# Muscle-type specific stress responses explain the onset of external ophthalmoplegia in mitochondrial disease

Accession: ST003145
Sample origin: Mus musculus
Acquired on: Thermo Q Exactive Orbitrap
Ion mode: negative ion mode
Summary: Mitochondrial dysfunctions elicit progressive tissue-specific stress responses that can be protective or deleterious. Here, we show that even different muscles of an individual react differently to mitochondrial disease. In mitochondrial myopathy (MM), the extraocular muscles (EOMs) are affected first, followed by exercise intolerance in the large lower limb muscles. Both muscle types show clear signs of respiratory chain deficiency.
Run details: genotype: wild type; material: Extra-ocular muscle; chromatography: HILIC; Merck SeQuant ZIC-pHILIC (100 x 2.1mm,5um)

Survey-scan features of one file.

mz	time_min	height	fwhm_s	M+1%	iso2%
187.061	2.93	5.0e5	5	-	-
215.092	2.93	5.0e5	13	-	-
203.093	2.93	5.0e5	7	-	-
217.108	2.93	4.5e5	8	-	-
142.082	2.93	3.9e5	5	-	-
159.066	2.93	3.9e5	8	-	-
230.176	2.93	3.2e5	5	-	-
231.124	2.93	2.9e5	6	-	-
193.108	2.93	2.1e5	8	-	-
155.108	2.93	1.6e5	8	-	-
171.066	2.95	4.2e6	6	9	-
243.160	2.95	3.4e6	5	14	-
145.087	2.95	1.5e6	7	-	-
229.145	2.95	1.5e6	5	-	-
264.137	2.95	1.4e6	6	-	-
186.114	2.95	1.3e6	5	-	-
101.061	2.95	1.1e6	9	-	-
114.069	2.95	1.0e6	5	-	-
287.186	2.95	8.5e5	6	-	-
127.077	2.95	8.4e5	6	-	-
157.051	2.95	6.7e5	5	-	-
115.040	2.95	6.0e5	8	-	-
178.051	2.95	5.0e5	5	-	-
167.071	2.95	5.0e5	7	-	-
301.202	2.95	4.8e5	17	-	-
259.155	2.95	3.6e5	5	-	-
125.061	2.95	3.3e5	14	-	-
99.009	2.95	2.8e5	5	-	-
141.056	2.95	2.5e5	20	-	-
129.056	2.97	2.6e6	9	-	-
182.979	2.97	1.0e6	8	-	-
273.171	2.97	5.8e5	7	-	-
57.034	2.99	3.4e5	20	-	-
150.004	3.03	3.2e5	35	-	-
147.066	3.05	2.8e5	10	-	-
91.648	3.05	1.4e5	6	-	-
166.054	3.07	1.3e6	57	-	-
85.030	3.07	4.8e5	20	-	-
60.980	3.09	5.0e6	5	-	-
96.970	3.09	3.6e5	15	-	-
